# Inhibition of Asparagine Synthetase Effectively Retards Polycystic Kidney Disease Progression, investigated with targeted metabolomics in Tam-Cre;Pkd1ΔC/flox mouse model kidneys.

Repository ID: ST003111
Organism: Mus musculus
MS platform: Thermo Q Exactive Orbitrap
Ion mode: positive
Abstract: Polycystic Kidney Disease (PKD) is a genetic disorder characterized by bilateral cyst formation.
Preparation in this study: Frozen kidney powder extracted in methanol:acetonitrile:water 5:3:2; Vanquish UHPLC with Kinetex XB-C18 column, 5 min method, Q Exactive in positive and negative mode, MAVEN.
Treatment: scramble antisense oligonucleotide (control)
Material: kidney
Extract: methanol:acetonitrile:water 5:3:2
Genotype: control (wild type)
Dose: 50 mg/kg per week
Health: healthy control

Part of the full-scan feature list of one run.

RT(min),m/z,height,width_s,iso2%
3.46,179.093,7.0e5,6,-
3.46,98.071,5.4e5,2,-
3.46,136.087,5.3e5,2,-
3.46,135.079,2.6e5,2,-
3.46,108.068,2.5e5,2,-
3.46,138.066,2.3e5,2,-
3.46,120.056,2.2e5,2,-
3.46,100.063,2.2e5,4,-
3.46,175.098,2.2e5,2,-
3.46,147.067,1.2e5,1,-
3.46,162.090,1.1e5,2,-
3.46,112.063,9.6e4,3,-
3.46,225.098,7.4e4,3,-
3.46,139.074,6.9e4,4,-
3.46,133.064,6.7e4,2,-
3.47,87.092,1.6e6,3,-
3.47,128.118,1.4e6,2,-
3.47,110.071,1.3e6,4,-
3.47,126.103,1.1e6,3,-
3.47,111.092,8.9e5,3,3
3.47,138.103,3.5e5,3,-
3.47,131.082,3.4e5,3,-
3.47,104.107,1.8e5,1,-
3.47,137.082,1.4e5,2,-
3.47,154.134,1.3e5,4,-
3.47,519.139,8.2e4,8,-
3.47,140.082,1.7e6,2,-
3.47,101.035,6.9e5,2,-
3.47,166.097,3.4e5,29,-
3.47,76.039,1.6e5,6,-
3.47,284.295,8.7e4,2,-
3.47,68.049,8.6e4,16,-
3.47,117.066,7.8e4,2,-
3.47,71.060,6.7e4,2,-
3.47,552.382,6.6e4,2,-
3.47,84.044,7.7e4,10,-
3.48,110.522,1.2e5,2,-
3.48,192.124,1.7e5,3,-
3.49,310.310,1.2e5,2,-
3.51,656.531,7.6e4,3,-
3.51,114.103,1.5e5,9,-
3.52,101.108,1.8e5,7,-
3.52,174.090,1.4e5,12,-
3.52,72.044,1.2e5,3,-
3.52,162.090,8.8e4,12,-
3.52,177.077,8.3e4,3,-
3.52,430.381,8.1e4,6,-
3.52,169.108,7.4e4,4,-
3.52,128.082,7.0e4,10,-
3.52,612.505,1.1e5,2,-
3.53,110.522,1.1e5,3,-
3.53,202.109,3.1e5,12,-
3.53,176.106,3.1e5,12,-
3.53,148.087,1.9e5,7,-
3.53,175.098,1.8e5,3,-
3.53,108.056,1.1e5,7,-
3.54,153.113,7.3e5,15,-
3.54,112.087,7.0e5,10,-
3.54,151.098,4.8e5,4,-
3.54,149.082,3.8e5,9,-
3.54,96.068,3.8e5,4,-
3.54,107.061,3.5e5,4,-
3.54,167.093,2.4e5,12,-
3.54,125.071,2.1e5,9,-
3.54,138.066,1.9e5,5,-
3.54,96.056,1.9e5,9,-
3.54,179.129,1.6e5,12,-
3.54,200.093,1.6e5,12,-
3.54,594.494,1.3e5,3,-
3.54,149.095,1.0e5,6,-
3.54,142.134,1.0e5,7,-
3.54,134.071,9.9e4,5,-
3.54,127.106,8.9e4,7,-
3.55,568.478,1.0e5,3,-
3.57,110.522,1.3e5,7,-
3.58,100.040,2.0e5,5,-
3.58,181.145,1.3e5,24,-
3.58,524.452,1.0e5,3,-
3.58,141.085,8.4e4,5,-
3.58,196.156,8.3e4,11,-
3.58,776.232,1.4e5,3,41
3.59,485.381,9.2e4,7,-
3.59,480.426,1.3e5,6,-
3.60,177.113,2.2e5,15,-
3.61,175.098,1.7e5,4,-
3.61,180.124,1.2e5,15,-
3.61,936.750,2.1e5,9,20
3.61,942.709,9.1e4,9,-
3.61,436.400,8.8e4,2,-
3.61,429.373,8.2e4,12,-
3.61,441.355,7.0e4,2,-
3.61,964.781,7.0e4,10,-
3.61,371.358,6.8e4,11,-
3.64,369.352,1.8e6,11,-
3.64,163.098,1.1e6,9,-
3.64,161.082,4.0e5,12,-
3.64,82.053,2.1e5,2,-
3.64,160.074,1.8e5,12,-
3.64,204.124,1.1e5,2,-
3.64,154.097,1.1e5,12,-
3.64,124.083,1.0e5,1,-
3.64,159.067,8.9e4,4,-
3.64,178.134,8.4e4,11,-
3.64,173.082,8.3e4,2,-
3.64,181.108,7.7e4,8,-
3.65,358.277,2.3e5,3,-
3.65,941.706,1.0e5,15,-
3.68,175.098,1.3e5,1,-
3.69,194.140,1.6e5,18,-
3.69,142.134,8.5e4,6,-
3.69,87.092,1.7e6,5,-
3.69,126.103,1.1e6,4,-
3.69,153.113,7.4e5,6,-
3.69,151.098,4.8e5,12,-
3.69,165.113,4.8e5,30,-
3.69,167.129,3.4e5,15,-
3.69,155.129,3.2e5,24,-
3.69,150.103,1.9e5,2,-
3.69,169.145,1.8e5,19,-
3.69,178.109,1.8e5,12,-
3.69,190.109,1.8e5,6,-
3.69,114.103,1.5e5,5,-
3.69,152.082,1.3e5,2,-
3.69,208.156,9.9e4,5,-
3.69,191.129,6.8e4,17,-
3.70,110.522,1.0e5,1,-
3.71,97.076,1.2e6,6,-
3.71,136.087,5.3e5,1,-
3.71,175.098,3.0e5,1,-
3.71,188.093,1.8e5,1,-
3.71,108.056,1.6e5,1,-
3.71,165.077,1.3e5,1,-
3.71,147.067,1.3e5,2,-
3.71,176.093,1.3e5,9,-
3.71,134.071,1.2e5,3,-
3.71,111.075,8.4e4,4,-
3.71,135.067,7.7e4,8,-
3.71,229.120,7.6e4,9,-
3.71,218.104,7.0e4,9,-
3.71,174.077,6.8e4,3,-
3.71,191.093,6.6e4,8,-
3.71,413.266,1.1e6,3,4
3.71,84.056,9.8e4,6,-
3.72,803.543,9.7e4,2,-
3.72,391.284,1.6e6,3,3
3.72,149.023,9.6e4,3,-
3.72,429.240,8.8e4,3,-
3.73,110.020,1.5e6,1,-
3.73,111.020,4.8e5,27,-
3.73,164.118,7.0e4,19,-
3.74,126.103,1.0e6,1,-
3.74,146.980,9.0e5,3,-
3.74,393.298,5.0e5,3,-
3.74,89.507,4.1e5,7,-
3.74,371.316,1.7e5,4,-
3.74,299.110,1.3e5,22,-
3.74,127.087,1.1e5,6,-
3.74,119.082,7.2e4,3,-
3.74,128.118,1.6e6,6,-
3.74,101.071,1.2e6,6,-
3.74,129.066,3.3e5,6,-
3.74,115.050,2.4e5,7,-
3.74,103.087,1.8e5,2,-
3.74,130.134,8.1e4,6,-
3.74,125.082,8.0e4,4,-
3.75,110.020,1.7e6,2,-
3.75,111.020,4.2e5,2,-
3.75,217.105,2.0e5,4,-
3.75,776.559,1.3e5,2,-
3.75,258.146,1.1e5,2,-
3.76,74.096,1.0e6,4,-
3.76,808.077,2.0e5,2,-
3.76,243.942,1.9e5,1,-
3.76,854.568,1.6e5,2,-
3.76,831.069,1.2e5,2,-
3.76,150.128,9.2e4,2,-
3.76,833.084,7.4e4,2,-
3.76,226.951,1.7e6,2,-
3.76,768.554,1.5e6,3,14
3.76,90.977,9.0e5,2,-
3.76,856.583,3.7e5,1,-
3.76,790.537,3.5e5,2,-
3.76,480.309,2.9e5,5,-
3.76,872.538,2.7e5,1,-
3.76,838.573,2.4e5,2,-
3.76,294.939,2.2e5,1,-
3.76,806.061,1.8e5,1,-
3.76,896.539,1.7e5,2,-
3.76,744.555,1.6e5,2,-
3.76,824.538,1.6e5,2,-
3.76,850.555,1.6e5,1,-
3.76,783.069,1.5e5,2,-
3.76,848.537,1.5e5,1,-
3.76,782.062,1.4e5,1,-
3.76,426.218,1.4e5,4,-
3.76,788.558,1.4e5,2,-
3.76,781.053,1.3e5,2,-
3.76,900.572,1.3e5,2,-
3.76,805.053,1.3e5,2,-
3.76,898.554,1.0e5,1,-
3.76,812.521,9.4e4,2,-
3.76,841.592,9.4e4,2,-
3.76,337.179,8.6e4,2,-
3.76,822.568,8.1e4,2,-
3.77,804.552,2.1e6,2,-
3.77,544.340,2.0e6,2,-
3.77,832.584,1.8e6,2,-
3.77,828.552,1.7e6,2,-
3.77,102.128,1.6e6,2,-
3.77,756.552,1.5e6,2,-
3.77,780.552,1.4e6,2,-
3.77,834.602,1.3e6,2,27
3.77,814.573,1.1e6,2,-
3.77,764.559,1.1e6,2,-
3.77,830.568,9.8e5,2,-
3.77,790.574,9.3e5,2,-
3.77,590.322,9.1e5,1,-
3.77,816.591,8.7e5,3,-
3.77,725.557,8.5e5,2,-
3.77,768.590,7.5e5,2,14
3.77,732.554,6.4e5,4,-
3.77,818.607,5.8e5,2,-
3.77,566.322,5.7e5,2,-
3.77,766.575,5.4e5,2,-
3.77,69.045,4.5e5,3,-
3.77,86.953,4.1e5,2,-
3.77,222.113,3.7e5,1,-
3.77,362.926,3.7e5,1,-
3.77,88.112,3.3e5,2,-
3.77,705.581,3.0e5,5,-
3.77,289.177,3.0e5,1,-
3.77,820.526,2.9e5,1,-
3.77,345.898,2.8e5,1,-
3.77,744.590,2.7e5,1,-
3.77,194.118,2.6e5,1,-
3.77,277.910,2.4e5,1,-
3.77,807.069,2.3e5,2,-
3.77,754.536,2.3e5,2,-
3.77,818.569,2.3e5,2,-
3.77,413.885,2.1e5,1,-
3.77,844.526,2.1e5,1,-
3.77,81.619,2.1e5,1,-
3.77,84.286,2.0e5,1,-
3.77,249.915,2.0e5,1,-
3.77,84.510,1.8e5,2,-
3.77,216.923,1.8e5,1,-
3.77,752.559,1.8e5,3,48
3.77,762.507,1.7e5,1,-
3.77,87.064,1.7e5,1,-
3.77,90.067,1.7e5,2,-
3.77,88.066,1.7e5,2,-
3.77,812.559,1.6e5,2,-
3.77,454.293,1.6e5,4,-
3.77,89.843,1.5e5,1,-
3.77,876.571,1.5e5,1,-
3.77,78.175,1.4e5,1,-
3.77,317.903,1.4e5,1,-
3.77,89.731,1.3e5,1,-
3.77,779.578,1.3e5,1,-
3.77,87.401,1.3e5,1,-
3.77,242.925,1.2e5,2,-
3.77,104.107,1.1e5,1,-
3.77,797.589,1.1e5,2,-
3.77,778.537,1.0e5,1,-
3.77,90.179,9.7e4,1,-
3.77,502.291,9.4e4,2,-
3.77,532.338,8.1e4,2,-
3.77,658.309,7.7e4,1,-
3.77,88.178,7.6e4,1,-
3.77,81.731,7.5e4,1,-
3.77,200.972,1.3e6,2,-
3.77,224.989,8.3e5,2,-
3.77,221.994,4.4e5,2,-
3.77,510.355,3.6e5,4,-
3.77,572.335,3.4e5,2,-
3.77,330.204,3.4e5,1,-
3.77,121.966,2.8e5,1,-
3.77,194.154,2.4e5,5,-
3.77,130.159,1.9e5,2,-
3.77,206.140,1.9e5,1,-
3.77,123.964,1.8e5,1,-
3.77,188.024,1.6e5,1,-
3.77,361.222,1.4e5,1,-
3.77,213.142,1.3e5,4,-
3.77,103.956,1.3e5,1,-
3.77,707.542,1.2e5,2,-
3.77,494.324,1.1e5,1,-
3.77,352.793,1.1e5,1,-
3.78,241.204,1.8e6,1,-
3.78,230.140,9.0e5,1,-
3.78,118.086,7.7e5,2,-
3.78,189.113,1.9e5,1,-
3.78,311.633,1.7e6,1,-
3.78,69.994,5.8e5,3,-
3.78,354.932,5.0e5,2,-
3.78,293.885,4.9e5,1,-
3.78,370.246,4.0e5,2,-
3.78,315.929,3.1e5,2,-
3.78,177.981,2.9e5,2,-
3.79,100.014,2.3e6,2,-
3.79,142.991,2.1e6,2,-
3.79,305.899,2.0e6,1,-
3.79,161.970,1.9e6,2,-
3.79,185.983,1.7e6,2,-
3.79,101.509,1.6e6,2,-
3.79,133.530,1.6e6,2,-
3.79,91.009,1.3e6,2,-
3.79,291.885,1.3e6,1,-
3.79,224.012,1.3e6,2,-
3.79,332.911,1.3e6,1,-
3.79,143.981,1.2e6,2,-
3.79,307.900,1.1e6,1,-
3.79,181.014,1.1e6,2,-
3.79,92.504,1.1e6,2,-
3.79,228.008,1.0e6,2,-
3.79,73.532,1.0e6,1,-
3.79,187.981,8.5e5,2,-
3.79,101.010,8.2e5,2,-
3.79,312.633,7.5e5,1,-
3.79,334.912,7.5e5,1,-
3.79,332.917,7.3e5,2,-
3.79,291.890,7.1e5,1,-
3.79,91.006,7.0e5,2,-
3.79,313.631,6.4e5,1,-
3.79,163.965,6.3e5,2,-
3.79,211.011,6.2e5,2,-
3.79,407.825,5.5e5,2,-
3.79,492.713,5.5e5,2,-
3.79,118.028,5.4e5,2,-
3.79,157.974,5.4e5,4,-
3.79,92.006,5.1e5,2,-
3.79,203.022,4.7e5,3,-
3.79,246.862,4.5e5,3,-
3.79,208.015,4.4e5,1,-
3.79,157.989,4.4e5,2,-
3.79,271.894,4.3e5,2,-
3.79,145.981,4.2e5,2,-
3.79,303.154,4.1e5,1,-
3.79,366.798,3.8e5,1,-
3.79,133.031,3.8e5,2,-
3.79,102.509,3.8e5,2,-
3.79,134.530,3.7e5,2,-
3.79,84.081,3.3e5,9,-
3.79,480.721,3.3e5,2,-
3.79,331.914,3.2e5,1,-
3.79,424.766,3.2e5,3,-
3.79,133.975,3.1e5,4,-
3.79,92.005,3.0e5,2,-
3.79,125.972,2.9e5,3,-
3.79,125.536,2.8e5,5,-
3.79,290.913,2.7e5,2,-
3.79,131.033,2.4e5,5,-
3.79,359.819,2.3e5,1,-
3.79,158.986,1.9e6,3,-
3.79,82.537,1.9e6,3,-
3.79,112.517,1.4e6,2,-
3.79,117.960,1.4e6,3,-
3.79,145.954,1.3e6,2,-
3.79,100.011,1.3e6,2,-
3.79,140.962,1.3e6,2,-
3.79,120.026,1.2e6,2,-
3.79,408.257,1.0e6,4,-
3.79,153.993,9.8e5,2,-
3.79,285.894,9.5e5,2,-
3.79,401.761,9.2e5,3,-
3.79,99.011,8.8e5,2,-
3.79,185.997,8.7e5,2,-
3.79,326.920,8.6e5,2,-
3.79,117.028,8.5e5,1,-
3.79,108.518,8.5e5,3,-
3.79,78.999,8.2e5,2,-
3.79,478.329,8.1e5,3,-
3.79,101.012,7.9e5,2,-
3.79,163.984,7.9e5,2,-
3.79,112.967,7.5e5,2,-
3.79,137.988,7.3e5,6,-
3.79,286.892,7.2e5,2,-
3.79,327.918,7.0e5,1,-
3.79,190.978,6.6e5,2,-
3.79,412.740,6.6e5,2,-
3.79,120.526,6.5e5,2,-
3.79,142.959,6.5e5,3,-
3.79,97.969,6.0e5,3,-
3.79,313.929,5.8e5,3,-
3.79,422.750,5.5e5,1,-
3.79,411.758,5.1e5,4,-
3.79,176.492,4.9e5,1,-
3.79,497.724,4.8e5,1,-
3.79,424.759,4.7e5,3,-
3.79,504.215,4.7e5,2,-
3.79,414.763,4.6e5,1,-
3.79,425.756,4.6e5,2,-
3.79,503.714,4.4e5,3,-
3.79,188.000,4.4e5,2,-
3.79,309.895,4.3e5,2,-
3.79,114.526,3.8e5,1,-
3.79,443.756,3.7e5,3,-
3.79,160.984,3.6e5,2,-
3.79,129.536,3.6e5,5,-
3.79,524.371,3.4e5,5,-
